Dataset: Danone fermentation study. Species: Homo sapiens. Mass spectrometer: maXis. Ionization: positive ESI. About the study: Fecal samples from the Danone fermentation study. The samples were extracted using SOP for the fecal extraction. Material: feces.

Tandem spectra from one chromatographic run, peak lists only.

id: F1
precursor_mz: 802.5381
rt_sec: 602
mzs: [81.033,87.044,88.046,90.978,101.069,101.091,203.127,258.165,325.222,351.222,533.373,777.539,783.537,783.882,784.204,798.589,799.239,799.559,799.627,800.018,800.258,800.565,800.648,800.891,800.999,802.537]
intensities: [98,278,146,82,96,82,86,104,110,92,92,76,82,144,98,96,86,156,414,88,104,486,126,492,80,999]

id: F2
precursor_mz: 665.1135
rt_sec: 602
mzs: [81.032,87.044,99.081,117.090,175.132,186.125,215.144,228.822,233.172,247.834,267.178,286.858,305.876,325.217,331.224,389.252,409.265,438.290,447.292,496.839,505.338,563.376,621.424,663.457,665.118]
intensities: [466,907,384,991,438,999,712,389,602,410,833,461,594,430,528,459,822,515,848,397,392,610,666,474,850]

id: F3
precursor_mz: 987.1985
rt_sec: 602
mzs: [87.044,99.081,101.098,115.075,117.090,175.130,229.147,331.220,389.254,447.291,505.332,563.374,564.373,621.423,679.452,737.502,795.550,796.546,853.587,911.629,965.652,966.161,966.672,983.710,984.196,984.722,985.224,987.202]
intensities: [349,73,66,69,125,52,49,55,64,71,67,133,53,84,113,107,126,61,99,77,160,221,95,79,108,127,96,999]

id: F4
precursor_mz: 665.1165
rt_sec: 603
mzs: [87.042,99.079,117.091,175.135,186.126,215.148,244.165,267.179,273.185,305.874,325.220,331.213,351.231,371.241,389.254,409.274,438.291,447.292,496.331,505.336,561.363,563.372,621.423,622.431,663.470]
intensities: [378,364,864,562,690,642,378,999,394,487,649,505,416,326,331,385,460,685,345,383,366,550,777,331,364]

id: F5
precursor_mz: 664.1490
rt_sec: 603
mzs: [81.031,87.044,101.096,115.076,117.090,175.134,186.127,233.172,244.166,247.831,267.177,273.186,305.875,313.200,380.248,389.247,409.269,409.771,438.289,447.293,467.308,467.812,505.337,525.355,563.375,621.419,661.449,661.499]
intensities: [612,661,472,402,643,828,651,441,643,924,581,397,822,392,467,547,939,405,483,841,604,521,610,394,532,999,415,451]

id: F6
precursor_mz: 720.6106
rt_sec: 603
mzs: [101.076,131.852,161.127,166.093,176.016,206.141,276.849,383.933,421.312,539.328,560.980,577.224,609.396,649.414,663.471,666.825,667.209,667.458,667.795,668.125,668.454,696.660,717.549,718.539,718.807,720.609]
intensities: [79,75,91,79,75,77,77,75,82,79,77,91,113,96,94,75,77,327,457,217,178,77,164,101,77,999]

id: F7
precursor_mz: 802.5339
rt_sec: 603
mzs: [87.044,157.102,175.135,200.123,203.129,229.152,355.883,365.144,389.254,418.240,475.292,489.141,516.380,668.468,722.986,783.578,784.218,787.196,798.620,799.564,799.623,800.487,800.547,800.886,802.542]
intensities: [237,67,75,52,55,64,55,68,52,54,50,52,62,50,56,63,144,55,75,195,119,59,158,380,999]

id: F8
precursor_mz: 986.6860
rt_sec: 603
mzs: [81.031,87.043,117.091,175.131,197.114,200.121,203.130,229.142,447.303,505.331,545.352,563.382,621.422,679.457,680.465,737.509,795.543,853.588,911.629,912.630,965.658,966.156,966.667,978.239,983.703,984.210,984.723,986.689]
intensities: [99,164,100,113,59,103,64,74,92,83,64,77,128,250,63,98,169,200,74,61,211,184,139,77,125,257,146,999]

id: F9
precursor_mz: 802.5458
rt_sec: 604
mzs: [87.045,101.071,117.092,175.134,203.129,233.180,313.197,313.888,330.234,365.229,633.502,668.109,668.983,679.462,783.872,784.540,787.203,787.536,799.237,799.520,799.603,799.910,800.478,800.544,800.636,800.893,801.042,802.540]
intensities: [165,80,185,59,71,96,59,62,61,65,73,86,62,58,58,61,65,104,78,71,167,81,59,430,88,340,69,999]

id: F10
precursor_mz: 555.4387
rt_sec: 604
mzs: [87.043,133.099,220.862,227.034,235.166,243.147,243.942,343.292,384.730,420.792,426.221,429.119,484.977,509.400,514.295,515.302,551.637,552.453,552.486,552.638,553.290,553.344,553.423,553.468,553.501,553.576,553.848,555.436]
intensities: [51,25,33,28,27,69,26,26,30,39,31,35,28,26,25,27,25,28,30,185,72,225,70,30,30,35,158,999]

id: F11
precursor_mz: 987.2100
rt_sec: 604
mzs: [87.043,117.093,157.120,175.134,203.127,233.175,244.171,389.251,447.295,505.334,563.380,621.419,622.425,679.460,737.504,795.539,796.544,853.589,911.623,965.662,966.165,966.671,969.675,983.744,984.199,984.724,985.235,987.200]
intensities: [399,128,82,138,134,120,99,106,224,127,170,224,89,235,209,124,159,191,108,207,193,195,93,96,173,143,162,999]

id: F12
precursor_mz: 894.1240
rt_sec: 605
mzs: [101.096,117.089,157.122,249.774,295.846,317.158,365.137,385.283,428.242,509.320,585.409,597.411,616.420,661.467,667.783,783.879,841.926,842.250,849.568,861.595,873.551,889.908,891.149,891.454,891.602,891.655,892.093,894.119]
intensities: [56,81,59,64,51,62,68,73,53,57,57,72,57,51,76,53,132,72,68,115,51,51,156,51,70,239,57,999]

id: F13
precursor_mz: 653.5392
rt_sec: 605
mzs: [99.084,108.088,117.093,215.147,233.177,240.837,273.191,295.194,314.732,317.173,318.181,337.035,337.104,338.105,345.211,369.244,371.263,389.251,447.300,561.682,564.378,621.410,622.436,651.443,651.513,651.703]
intensities: [20,36,28,26,36,22,43,41,22,54,27,32,999,170,29,30,21,36,33,28,22,22,22,34,58,34]

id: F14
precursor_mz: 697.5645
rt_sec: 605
mzs: [81.033,87.044,142.176,200.121,267.153,338.107,381.115,387.257,396.773,399.212,403.245,406.307,411.256,413.292,441.296,478.300,617.444,634.358,636.520,673.415,675.445,694.485,694.573,694.611,695.466,695.526,695.969,697.557]
intensities: [55,97,37,53,31,31,31,34,32,40,64,34,93,38,59,31,32,30,35,31,54,33,42,54,99,131,97,999]

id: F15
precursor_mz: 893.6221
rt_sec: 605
mzs: [79.055,81.031,87.045,122.071,233.074,287.162,304.219,311.301,331.236,337.111,385.238,429.281,613.411,615.424,667.793,721.613,724.531,784.211,836.470,841.912,844.911,880.295,883.604,890.219,891.147,891.633,892.066,893.623]
intensities: [45,55,64,45,59,47,55,59,55,70,68,49,76,61,52,68,55,47,58,97,47,49,47,49,52,112,53,999]

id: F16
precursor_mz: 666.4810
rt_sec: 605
mzs: [81.030,87.044,99.080,101.098,117.091,157.122,175.134,215.147,229.144,258.165,267.176,302.709,305.872,306.212,344.902,363.913,389.252,409.268,438.288,447.287,487.315,505.331,563.377,621.424]
intensities: [749,999,460,346,800,297,463,384,327,370,433,318,626,338,294,289,487,583,381,561,389,444,525,487]

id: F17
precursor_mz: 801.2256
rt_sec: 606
mzs: [87.044,99.079,117.091,229.141,230.144,233.174,371.240,385.249,423.780,457.279,485.290,503.316,552.868,684.476,737.478,750.199,759.530,783.872,786.113,795.566,797.566,797.862,798.588,798.913,799.478,799.584,799.622]
intensities: [817,558,331,344,318,324,402,298,363,272,402,370,285,272,272,298,285,662,285,357,467,298,636,435,389,798,999]

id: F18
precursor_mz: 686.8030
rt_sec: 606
mzs: [87.045,117.087,175.132,233.180,351.229,362.927,365.130,403.244,447.309,524.331,529.431,583.325,617.575,621.436,643.434,667.467,667.790,668.111,668.463,677.784,683.531,683.943,684.428,684.486,684.532,684.799,685.137,686.797]
intensities: [88,77,61,57,55,69,69,192,49,53,67,65,55,53,49,124,179,164,72,52,111,59,72,73,75,90,56,999]

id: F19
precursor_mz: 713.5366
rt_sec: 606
mzs: [124.932,258.167,286.864,302.206,311.866,337.322,338.116,352.251,380.251,387.244,389.235,401.236,402.227,403.230,429.257,455.253,459.297,648.472,667.797,671.413,710.139,710.499,710.818,711.158,711.479,711.537,711.805,713.534]
intensities: [64,80,80,71,71,100,78,91,87,155,82,999,186,104,84,69,107,80,73,102,91,115,162,264,144,206,84,613]

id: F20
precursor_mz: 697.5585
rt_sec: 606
mzs: [81.032,87.043,121.104,133.103,165.089,191.906,223.133,298.286,302.708,339.119,383.216,411.253,440.215,441.302,515.345,627.506,628.150,657.005,667.779,680.480,691.216,694.561,695.013,695.537,695.967,697.559]
intensities: [47,91,47,37,33,40,33,47,32,32,37,57,34,42,44,62,37,34,45,33,40,59,61,107,67,999]

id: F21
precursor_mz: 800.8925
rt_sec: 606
mzs: [87.043,99.078,145.085,175.133,203.131,267.168,271.149,291.225,387.242,505.350,555.396,627.654,639.500,661.446,796.676,796.901,797.039,797.570,797.626,798.579,798.909,799.250,800.881]
intensities: [999,205,222,359,312,184,209,303,175,196,209,192,273,205,286,188,179,559,517,179,478,196,956]

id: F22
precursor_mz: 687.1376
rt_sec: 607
mzs: [81.029,87.042,117.090,186.125,233.174,247.834,273.189,305.866,374.242,387.242,403.249,434.803,471.385,553.869,563.391,622.416,667.455,667.793,668.131,679.458,683.512,684.455,684.814,685.152,685.435,685.483,685.540,687.138]
intensities: [43,60,71,65,68,108,74,74,41,64,42,41,45,42,46,45,47,107,57,46,55,66,45,179,647,141,88,999]

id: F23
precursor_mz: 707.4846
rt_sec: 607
mzs: [157.104,194.121,267.160,293.180,337.103,365.137,366.141,428.262,455.310,551.472,571.478,622.001,636.554,639.496,640.508,673.406,679.452,686.796,690.244,703.581,703.818,704.472,704.554,704.969,705.442,705.521,705.566,705.806]
intensities: [38,45,50,40,61,999,254,47,40,41,40,40,41,260,249,46,37,62,40,38,77,177,45,140,215,59,123,118]

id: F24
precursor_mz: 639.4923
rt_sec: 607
mzs: [85.100,87.044,89.063,137.134,175.098,215.123,283.276,299.112,299.162,301.177,303.155,317.017,323.166,327.192,337.103,351.725,357.351,467.285,635.972,636.192,636.423,636.937,637.185,637.428,637.481,637.522,637.933,639.500]
intensities: [71,140,98,77,71,68,74,95,339,86,77,74,68,77,256,152,77,89,71,77,74,277,211,98,208,146,110,999]

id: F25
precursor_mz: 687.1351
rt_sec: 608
mzs: [117.090,157.122,186.121,247.826,273.190,302.205,306.214,318.174,383.941,401.227,402.269,429.286,554.361,621.415,660.949,667.797,668.117,682.501,683.955,684.479,684.825,685.151,685.363,685.454,687.138]
intensities: [37,33,54,27,37,60,29,27,32,26,27,30,27,52,27,28,36,32,40,76,34,131,69,194,999]

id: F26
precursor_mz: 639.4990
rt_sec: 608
mzs: [80.947,85.062,99.115,117.084,145.089,158.966,177.071,177.118,217.133,241.069,241.158,291.062,299.160,302.220,325.194,329.211,337.107,358.236,391.054,487.328,574.524,587.128,620.570,637.187,637.510,637.691,637.942,639.500]
intensities: [111,90,82,79,100,113,90,90,79,90,100,76,443,97,97,79,129,92,90,95,92,90,82,113,179,129,258,999]

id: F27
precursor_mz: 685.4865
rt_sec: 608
mzs: [81.030,87.042,117.091,186.124,214.130,244.163,247.147,247.840,306.216,325.219,371.241,387.239,400.285,403.250,417.248,430.295,496.837,561.387,679.468,679.797,682.453,682.576,683.525,683.961]
intensities: [789,673,831,999,516,673,516,558,820,579,610,558,631,726,684,494,536,673,978,547,579,547,978,684]

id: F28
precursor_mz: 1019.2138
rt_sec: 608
mzs: [87.043,115.080,133.089,283.198,365.134,399.002,418.283,640.407,851.904,852.550,922.543,931.126,980.984,989.110,989.161,990.191,990.703,995.097,1015.208,1015.697,1016.206,1016.732,1016.828,1017.234,1017.396,1017.458,1017.693,1019.213]
intensities: [38,37,30,32,44,43,34,33,31,35,30,44,38,51,34,43,47,31,81,152,141,117,39,47,44,39,569,999]

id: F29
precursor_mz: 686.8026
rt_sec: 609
mzs: [81.072,87.043,115.073,117.091,175.136,186.124,244.170,267.178,286.855,306.209,314.202,331.736,402.271,403.242,496.338,683.438,683.533,684.477,684.794,685.150,686.802]
intensities: [41,58,65,65,65,41,49,86,40,46,41,42,52,74,48,67,47,51,67,152,999]

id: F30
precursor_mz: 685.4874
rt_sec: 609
mzs: [117.090,233.175,247.834,267.181,302.202,306.209,325.219,347.250,375.251,380.247,409.274,447.295,621.429,642.457,667.466,679.482,680.154,681.691,682.539,682.785,683.463,683.526,685.482]
intensities: [349,408,218,357,246,198,238,202,226,198,270,313,186,186,202,309,210,190,254,202,277,289,999]

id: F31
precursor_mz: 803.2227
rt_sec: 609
mzs: [87.045,101.071,200.123,217.186,261.173,315.198,325.233,421.965,482.322,487.313,494.369,524.341,639.487,649.420,679.467,755.124,787.187,787.224,799.591,799.628,799.921,800.557,800.635,800.897,801.034,801.230,801.561,803.211]
intensities: [101,98,96,59,63,98,69,52,54,59,55,74,54,60,63,54,65,55,109,202,54,241,109,357,69,298,441,999]

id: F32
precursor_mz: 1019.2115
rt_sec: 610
mzs: [87.044,88.046,99.081,233.177,355.245,371.254,475.295,795.547,796.545,841.574,893.611,911.558,925.617,953.650,966.363,994.708,995.193,995.682,999.575,1014.762,1015.220,1015.713,1016.047,1016.214,1016.725,1017.232,1017.686,1019.207]
intensities: [26,38,28,36,30,23,26,23,29,28,24,32,26,29,29,40,70,33,23,26,105,170,28,156,116,136,575,999]

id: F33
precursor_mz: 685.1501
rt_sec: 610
mzs: [115.079,117.090,139.079,157.123,175.130,186.127,215.146,233.114,244.169,247.826,248.146,273.191,305.871,367.135,389.250,401.264,403.240,409.284,564.379,679.475,681.542,682.525,683.526]
intensities: [233,999,246,287,246,377,323,205,229,467,250,213,373,209,217,209,426,238,217,364,422,262,434]

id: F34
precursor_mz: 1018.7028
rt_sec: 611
mzs: [87.045,101.095,115.076,117.092,145.088,175.007,203.127,227.127,233.178,621.411,679.458,737.520,795.535,853.580,854.560,894.623,911.633,916.223,994.688,995.186,995.699,1014.730,1015.217,1015.712,1016.217,1016.725,1016.817,1018.702]
intensities: [61,21,26,56,38,19,39,22,18,30,26,21,39,34,19,22,21,25,49,44,27,32,131,147,242,184,41,999]

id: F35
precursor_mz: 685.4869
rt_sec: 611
mzs: [81.032,87.044,99.078,157.121,186.121,200.125,244.167,273.186,375.248,389.249,403.247,438.285,487.329,561.356,622.418,679.469,680.464,682.516,683.473,683.529,683.949,685.493]
intensities: [377,409,287,303,888,383,319,436,409,303,351,579,303,292,367,781,409,287,298,324,282,999]

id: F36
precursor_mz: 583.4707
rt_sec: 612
mzs: [77.058,87.043,90.978,97.066,133.085,167.069,177.117,206.138,235.161,242.290,243.133,258.171,287.191,299.252,327.230,337.044,337.103,342.198,372.955,379.044,449.214,513.434,560.869,581.283,581.419,581.475,581.568,583.469]
intensities: [74,62,78,53,62,58,71,99,97,87,444,64,83,64,81,58,78,60,99,74,67,62,58,99,60,97,67,999]

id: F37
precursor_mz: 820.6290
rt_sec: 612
mzs: [329.879,331.214,337.103,376.841,475.020,510.321,535.349,540.373,543.352,565.463,649.422,719.505,734.465,749.521,754.648,764.272,786.507,787.568,790.861,803.230,816.095,816.577,817.539,817.592,818.072,818.592,819.092,820.629]
intensities: [31,40,39,34,28,38,30,28,30,28,34,31,45,33,34,35,35,35,33,49,40,85,57,55,47,42,38,999]

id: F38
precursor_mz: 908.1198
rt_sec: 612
mzs: [99.079,150.145,157.120,235.164,240.974,365.140,365.158,375.081,379.417,461.326,476.286,627.375,729.128,799.590,855.599,863.572,864.591,873.617,884.616,885.128,895.011,903.623,904.631,904.685,905.144,905.631,906.149,908.121]
intensities: [44,37,62,43,38,42,44,37,39,55,42,37,37,44,61,120,38,44,140,118,42,147,99,65,218,263,94,999]

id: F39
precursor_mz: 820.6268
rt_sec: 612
mzs: [87.042,101.075,115.073,170.195,295.193,333.204,377.297,433.464,482.311,535.625,545.136,653.519,662.427,714.141,751.582,754.584,803.218,816.551,816.614,816.877,817.063,817.096,817.550,817.657,818.219,818.578,818.899,820.624]
intensities: [48,40,33,27,28,29,36,29,30,27,34,94,27,28,29,35,45,56,35,28,54,56,77,55,30,75,34,999]

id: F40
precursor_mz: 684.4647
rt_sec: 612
mzs: [81.031,87.045,99.079,117.090,157.124,175.133,186.122,233.173,247.832,267.177,305.877,306.209,325.218,403.253,409.265,447.294,505.327,545.364,563.381,621.418,679.460,681.548,684.466]
intensities: [793,678,763,999,563,520,497,726,593,660,551,569,533,520,618,823,648,551,569,939,787,630,654]

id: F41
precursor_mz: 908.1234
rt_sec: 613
mzs: [87.045,157.123,171.120,184.076,304.772,365.132,368.022,503.318,538.020,629.393,795.532,860.927,863.524,863.559,864.571,873.602,883.271,884.631,884.894,885.107,885.601,889.728,904.124,904.624,905.129,905.637,906.143,908.117]
intensities: [54,105,48,39,38,45,39,40,37,39,41,36,46,45,54,35,37,63,49,82,64,37,44,70,102,198,142,999]

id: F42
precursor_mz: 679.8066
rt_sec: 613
mzs: [81.030,117.091,157.130,203.130,215.147,233.176,244.167,255.155,287.192,337.105,338.108,365.136,366.137,367.139,379.237,389.249,409.276,447.294,467.305,505.320,551.333,563.376,663.454,676.453,676.788,677.120,677.408,677.525]
intensities: [59,36,46,44,44,45,51,65,48,425,89,999,178,44,39,49,51,59,40,49,37,45,53,75,49,90,314,41]

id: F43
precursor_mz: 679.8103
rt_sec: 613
mzs: [87.044,117.092,175.131,215.146,233.174,235.165,244.169,247.827,302.204,305.874,337.105,338.107,365.136,366.141,369.244,389.247,409.271,466.298,467.315,487.326,505.340,525.855,563.375,583.895,676.786,677.127,677.414,677.540]
intensities: [88,68,82,129,60,43,52,65,53,51,522,99,999,222,45,49,78,45,109,59,59,55,52,46,149,167,329,52]

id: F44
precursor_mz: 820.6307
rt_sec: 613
mzs: [101.074,258.166,358.261,359.229,401.269,495.831,513.446,558.359,567.256,653.506,669.944,725.172,740.147,749.570,777.028,788.354,802.163,802.207,804.619,813.938,816.430,816.581,816.882,817.539,817.607,818.568,818.628,820.629]
intensities: [118,60,55,48,48,51,51,55,48,167,57,58,63,52,51,49,55,74,64,55,60,192,77,101,57,98,117,999]

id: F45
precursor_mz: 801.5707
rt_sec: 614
mzs: [87.043,200.116,203.130,262.257,302.216,325.220,496.344,525.341,545.374,554.378,780.634,783.915,795.901,797.587,798.578,798.901,799.260,799.568,799.637,799.914,800.032,801.562]
intensities: [286,102,170,445,100,111,170,152,150,116,316,116,168,125,225,161,154,177,359,357,184,999]

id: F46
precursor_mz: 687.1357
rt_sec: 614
mzs: [81.032,87.044,99.080,115.075,117.090,157.121,175.132,186.125,215.147,244.162,247.832,267.180,302.206,305.874,313.196,325.219,344.903,363.915,389.257,447.297,505.338,679.467,679.799,684.468,684.805,685.147,685.435,687.137]
intensities: [41,47,18,16,29,13,22,39,25,18,21,19,17,14,15,20,17,13,14,21,23,36,17,32,35,74,415,999]

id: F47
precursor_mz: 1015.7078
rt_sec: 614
mzs: [87.044,117.091,175.130,255.163,355.296,505.336,563.373,621.416,662.458,677.452,679.461,737.494,779.562,795.544,853.576,853.642,911.631,931.623,972.680,994.687,995.161,995.695,996.179,1009.810,1012.724,1013.250,1013.730,1015.711]
intensities: [520,153,143,83,141,153,90,160,86,91,107,276,81,109,133,110,172,109,93,203,415,136,93,81,263,86,212,999]

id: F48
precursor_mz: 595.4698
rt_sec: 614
mzs: [142.937,144.944,173.101,197.082,254.148,260.929,280.158,283.167,310.310,311.168,311.299,312.258,323.142,337.076,388.928,423.043,528.403,532.671,577.174,591.401,592.375,592.428,592.945,593.301,593.528,593.598,593.739,595.471]
intensities: [42,34,42,55,38,36,48,584,65,42,40,55,52,40,40,48,40,50,67,38,44,80,38,48,38,44,80,999]

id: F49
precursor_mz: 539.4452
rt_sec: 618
mzs: [87.039,133.081,146.103,226.951,227.088,227.140,228.161,242.283,244.034,254.247,272.959,281.293,282.280,283.246,283.282,299.306,311.277,335.295,373.220,416.976,536.549,536.615,536.982,537.256,537.331,537.538,537.632,539.444]
intensities: [14,13,15,15,14,223,17,17,12,12,15,15,60,22,60,18,17,24,14,14,14,46,13,60,13,27,22,999]

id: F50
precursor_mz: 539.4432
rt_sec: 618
mzs: [90.976,99.081,124.113,197.185,209.016,219.203,227.081,227.140,228.144,238.908,281.248,281.297,282.239,282.279,283.303,285.267,299.308,330.838,337.104,370.235,498.981,522.536,536.413,536.616,537.246,537.538,537.611,539.445]
intensities: [16,14,10,13,11,10,12,137,37,12,11,24,10,67,18,10,22,10,20,11,14,12,10,83,15,81,20,999]

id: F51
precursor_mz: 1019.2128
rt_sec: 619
mzs: [87.044,117.091,233.173,389.249,447.292,563.379,621.418,679.459,680.455,737.499,738.503,795.552,796.557,911.632,912.636,994.690,995.193,996.193,1014.765,1015.205,1015.706,1016.222,1016.334,1016.736,1017.230,1017.568,1017.682,1019.208]
intensities: [24,19,13,14,24,25,24,17,13,17,14,21,14,18,13,17,20,14,13,42,56,112,12,120,78,12,281,999]
